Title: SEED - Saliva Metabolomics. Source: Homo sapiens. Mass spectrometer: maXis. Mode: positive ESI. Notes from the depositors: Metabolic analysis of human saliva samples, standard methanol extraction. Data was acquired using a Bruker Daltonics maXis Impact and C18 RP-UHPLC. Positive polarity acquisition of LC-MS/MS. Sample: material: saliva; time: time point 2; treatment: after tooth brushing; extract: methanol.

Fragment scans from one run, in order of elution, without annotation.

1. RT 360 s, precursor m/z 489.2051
productMz <- c(89.0606, 131.0013, 132.0061, 136.9233, 149.0130, 210.9584, 228.9697, 230.9688, 246.9825, 248.9861, 261.1740, 264.9904, 305.1069, 323.1186, 341.1328, 359.1436, 397.1590, 398.1644, 399.1567, 415.1693, 416.1746, 417.1657, 487.3249)
rel_int <- c(51, 368, 72, 87, 212, 65, 812, 99, 1000, 52, 46, 108, 67, 78, 66, 56, 627, 84, 68, 695, 156, 77, 323)

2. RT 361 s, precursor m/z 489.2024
productMz <- c(131.0021, 136.9222, 149.0115, 154.9322, 167.0242, 172.9468, 210.9569, 228.9698, 229.9723, 230.9637, 246.9789, 247.9827, 248.9790, 264.9886, 311.1296, 341.1336, 397.1561, 398.1609, 399.1571, 415.1665, 416.1673, 417.1589, 487.3241)
rel_int <- c(406, 92, 439, 95, 88, 48, 129, 965, 87, 59, 951, 92, 57, 140, 92, 49, 1000, 200, 80, 709, 245, 81, 51)

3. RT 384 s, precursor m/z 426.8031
productMz <- c(90.0548, 91.0567, 142.9896, 183.1741, 223.1369, 225.1528, 239.1327, 241.1474, 242.1494, 243.1644, 254.2144, 257.1443, 259.1575, 261.1725, 264.1652, 266.1802, 267.1816, 272.2210, 273.2243, 277.1718, 284.1898, 285.1934, 300.1862, 302.2004, 303.2031, 310.1685, 311.1725, 314.1663, 320.2123, 328.1791, 329.1830, 330.1844, 332.1707, 346.1896, 355.2250, 399.2180)
rel_int <- c(554, 44, 48, 79, 110, 40, 42, 158, 40, 46, 48, 39, 212, 63, 34, 535, 96, 170, 34, 41, 963, 128, 46, 845, 179, 862, 103, 38, 133, 1000, 159, 37, 35, 313, 46, 144)

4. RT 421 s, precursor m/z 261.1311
productMz <- c(112.9896, 131.0009, 149.0112, 167.0232, 223.0531, 261.1308)
rel_int <- c(91, 1000, 300, 55, 73, 257)

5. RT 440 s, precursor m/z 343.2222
productMz <- c(341.2649, 343.2212)
rel_int <- c(135, 1000)

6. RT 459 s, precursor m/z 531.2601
productMz <- c(319.1135, 349.1976, 371.2680, 375.1693, 376.1756, 529.2781, 529.3447, 531.2611)
rel_int <- c(11, 10, 6, 18, 16, 8, 7, 1000)

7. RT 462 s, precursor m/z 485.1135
productMz <- c(124.9375, 263.0486, 319.1101, 320.1136, 375.1724, 431.2327, 465.2339, 466.2338, 482.2665, 483.2524, 485.1118)
rel_int <- c(125, 314, 452, 76, 617, 97, 293, 81, 84, 86, 1000)

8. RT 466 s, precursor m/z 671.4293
productMz <- c(81.0307, 87.0437, 89.0597, 99.0808, 102.0678, 103.0750, 117.0900, 124.0816, 125.0009, 129.0914, 133.0856, 144.0768, 147.0997, 157.1243, 166.0908, 173.0990, 175.1329, 177.1122, 184.0733, 185.0777, 188.1037, 191.1311, 199.0947, 201.1106, 206.1397, 221.1389, 233.1782, 235.1566, 264.2741, 313.2734, 389.2162, 429.2847, 469.2996, 641.3757, 651.4125, 668.8843)
rel_int <- c(26, 49, 211, 35, 35, 22, 85, 27, 23, 36, 286, 45, 23, 45, 34, 22, 67, 237, 1000, 29, 34, 25, 55, 22, 21, 29, 29, 25, 21, 28, 21, 27, 22, 26, 22, 22)

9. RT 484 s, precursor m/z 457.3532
productMz <- c(369.2023, 457.3501)
rel_int <- c(131, 1000)

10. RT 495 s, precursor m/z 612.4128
productMz <- c(87.0447, 89.0602, 119.0882, 129.0931, 133.0866, 147.1000, 157.1276, 175.1322, 177.1118, 184.0729, 331.2110, 429.2830, 563.3735, 612.4116)
rel_int <- c(67, 68, 31, 38, 114, 42, 37, 46, 68, 34, 37, 30, 42, 1000)

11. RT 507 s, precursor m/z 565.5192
productMz <- c(83.0862, 95.0860, 97.0988, 104.1077, 115.0725, 121.1003, 124.9996, 125.0976, 133.0883, 135.1174, 139.1111, 149.1313, 163.1505, 167.1416, 177.1616, 181.1622, 184.0755, 247.1679, 247.2440, 265.2542, 310.3235, 339.2510, 340.2543, 341.2589, 563.1046, 563.3698, 563.4249)
rel_int <- c(15, 32, 18, 26, 17, 13, 26, 14, 17, 36, 14, 17, 32, 14, 18, 24, 16, 154, 21, 93, 14, 1000, 177, 38, 15, 21, 306)

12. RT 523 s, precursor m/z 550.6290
productMz <- c(155.0120, 299.3455, 376.3940, 377.3992, 394.4047, 395.4077, 481.2620, 530.3950, 547.3884, 548.4092, 550.6282)
rel_int <- c(22, 17, 134, 43, 77, 24, 19, 25, 19, 32, 1000)

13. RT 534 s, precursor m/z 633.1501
productMz <- c(73.0471, 89.0605, 133.0843, 149.0463, 223.0642, 224.0629, 225.0595, 226.0489, 267.0025, 268.0006, 268.9985, 281.0533, 282.0516, 283.0483, 285.0107, 286.0118, 287.0069, 299.0623, 300.0649, 301.0585, 302.0573, 342.0236, 355.0715, 356.0708, 357.0693, 358.0683, 359.0333, 359.0699, 360.0297, 361.0284, 371.0984, 372.0988, 373.1011, 431.0885, 494.4512, 633.1494)
rel_int <- c(14, 16, 18, 13, 88, 42, 50, 24, 20, 14, 23, 20, 25, 49, 57, 40, 36, 62, 31, 74, 13, 13, 99, 84, 202, 62, 22, 22, 23, 29, 16, 19, 23, 24, 17, 1000)

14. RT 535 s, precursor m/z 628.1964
productMz <- c(73.0466, 133.0869, 149.0462, 207.0306, 223.0645, 224.0645, 225.0431, 226.0452, 227.0410, 266.9993, 268.0049, 268.9863, 281.0521, 282.0520, 283.0479, 285.0100, 286.0103, 287.0018, 297.0806, 299.0630, 300.0614, 301.0622, 341.0178, 342.0219, 355.0702, 356.0712, 357.0720, 358.0653, 359.0292, 360.0313, 361.0264, 371.1008, 372.1048, 373.0868, 429.0872, 430.0884)
rel_int <- c(80, 48, 48, 55, 432, 80, 174, 47, 38, 143, 47, 48, 171, 42, 30, 377, 83, 34, 43, 398, 103, 46, 130, 58, 1000, 359, 162, 47, 213, 49, 54, 144, 71, 29, 83, 30)

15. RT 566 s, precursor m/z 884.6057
productMz <- c(81.0306, 88.0466, 89.0601, 133.0843, 157.1244, 177.1098, 184.0744, 185.0733, 207.9985, 233.1706, 235.1523, 262.2550, 269.2260, 283.0201, 284.0210, 305.9809, 306.9846, 341.3063, 429.2846, 538.5217, 539.5157, 540.5244, 556.5288, 557.5260, 627.5391, 628.5438, 702.6741, 703.6612, 738.5134, 798.4323, 881.4937, 881.7336, 882.4972, 882.6630, 882.7173, 884.6108)
rel_int <- c(33, 25, 32, 42, 51, 29, 182, 35, 25, 34, 34, 25, 23, 207, 33, 271, 42, 69, 34, 67, 45, 25, 44, 37, 133, 62, 46, 27, 32, 23, 62, 37, 76, 40, 43, 1000)

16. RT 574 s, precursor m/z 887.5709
productMz <- c(123.1155, 133.0860, 175.1335, 177.1117, 184.0730, 206.1409, 273.1845, 283.0169, 284.8151, 310.3151, 326.0627, 341.3026, 342.3022, 627.5364, 628.5402, 629.5484, 703.6674, 738.5084, 760.4944, 770.1091, 855.3398, 884.6299, 884.8299, 885.5583, 887.5696)
rel_int <- c(21, 35, 39, 28, 79, 17, 21, 44, 19, 17, 59, 21, 20, 125, 79, 21, 16, 24, 20, 17, 19, 17, 20, 43, 1000)

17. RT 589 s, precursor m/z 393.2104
productMz <- c(134.0953, 184.8895, 391.2225, 393.2102)
rel_int <- c(49, 32, 25, 1000)

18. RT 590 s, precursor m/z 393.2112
productMz <- c(82.9442, 90.9767, 134.0974, 393.2097)
rel_int <- c(24, 25, 23, 1000)

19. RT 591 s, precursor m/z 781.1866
productMz <- c(86.0969, 125.0010, 133.0846, 146.9821, 147.0972, 175.1329, 177.1143, 184.0738, 185.0780, 225.0548, 285.0113, 299.0628, 300.0596, 342.7694, 355.0715, 356.0701, 357.0683, 360.0331, 373.0991, 423.2730, 429.2805, 575.5093, 576.5091, 577.5250, 597.4855, 598.4892, 599.4978, 613.3338, 639.5690, 721.4769, 723.4937, 757.4647, 778.4938, 779.0831, 779.4971, 781.1859)
rel_int <- c(22, 44, 18, 83, 16, 37, 35, 1000, 27, 24, 16, 24, 18, 15, 31, 39, 33, 19, 30, 22, 17, 17, 19, 21, 60, 32, 25, 27, 18, 53, 28, 20, 28, 17, 19, 268)

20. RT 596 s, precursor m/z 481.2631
productMz <- c(184.8915, 196.8657, 225.2330, 226.2165, 227.2316, 243.2443, 281.2946, 282.2794, 283.2837, 299.3087, 300.3125, 481.2623)
rel_int <- c(42, 23, 23, 379, 23, 70, 66, 457, 95, 53, 31, 1000)

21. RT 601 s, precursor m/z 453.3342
productMz <- c(136.0059, 184.8893, 187.0374, 188.0397, 270.3213, 453.3409)
rel_int <- c(41, 80, 1000, 108, 41, 148)

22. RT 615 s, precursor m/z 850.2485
productMz <- c(73.0468, 149.0452, 223.0643, 224.0654, 225.0454, 239.0969, 267.0001, 281.0514, 282.0507, 285.0107, 286.0133, 297.0834, 299.0620, 300.0651, 301.0611, 341.0181, 342.0192, 343.0168, 355.0710, 356.0710, 357.0680, 358.0704, 359.0280, 360.0296, 361.0289, 371.1018, 372.1037, 373.0978, 415.0376, 429.0883, 430.0891, 431.0895, 445.1201, 446.1216, 447.1201, 503.1025)
rel_int <- c(45, 39, 207, 67, 70, 39, 116, 134, 39, 166, 55, 77, 312, 51, 28, 151, 37, 35, 1000, 321, 163, 30, 296, 80, 48, 393, 115, 75, 46, 254, 109, 54, 97, 55, 29, 32)

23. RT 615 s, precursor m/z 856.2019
productMz <- c(73.0481, 167.0567, 177.1150, 184.0748, 223.0661, 224.0631, 225.0595, 281.0572, 283.0518, 285.0122, 286.0110, 297.0844, 299.0638, 301.0580, 341.0189, 342.0177, 343.0198, 355.0711, 356.0708, 357.0684, 358.0665, 359.0263, 360.0349, 361.0265, 362.0293, 371.1008, 372.1047, 373.0991, 374.0956, 429.0872, 430.0964, 431.0872, 432.0820, 688.6313, 718.4741, 856.2061)
rel_int <- c(48, 25, 22, 35, 56, 37, 50, 56, 24, 74, 41, 25, 76, 46, 29, 41, 38, 238, 137, 155, 82, 76, 64, 50, 23, 53, 65, 56, 29, 48, 29, 70, 29, 25, 25, 1000)

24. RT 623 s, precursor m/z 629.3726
productMz <- c(73.0461, 80.9483, 223.0647, 355.0705, 371.1033, 585.5341, 586.5447, 627.4177, 627.5115, 627.6063, 629.3726)
rel_int <- c(48, 81, 64, 46, 40, 164, 48, 62, 49, 96, 1000)

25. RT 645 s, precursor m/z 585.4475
productMz <- c(282.2917, 471.3366, 525.2847, 529.3860, 530.3898, 585.4485)
rel_int <- c(19, 29, 53, 66, 24, 1000)

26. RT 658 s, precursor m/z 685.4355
productMz <- c(562.5206, 685.4349)
rel_int <- c(6, 1000)

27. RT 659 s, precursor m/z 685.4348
productMz <- c(685.4348)
rel_int <- c(1000)

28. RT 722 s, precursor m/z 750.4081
productMz <- c(693.3463, 709.3802, 710.3834, 711.3806, 712.3821, 713.3808)
rel_int <- c(18, 1000, 508, 577, 209, 34)

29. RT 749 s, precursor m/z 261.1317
productMz <- c(82.9816, 84.9592, 100.9918, 112.9911, 131.0016, 132.9998, 136.9296, 149.0133, 166.9784, 167.0235, 172.8629, 180.8878, 190.8796, 202.9590, 207.8748, 223.0491, 226.8882, 261.1323)
rel_int <- c(55, 98, 99, 143, 1000, 79, 65, 414, 85, 139, 72, 65, 78, 55, 67, 57, 55, 321)
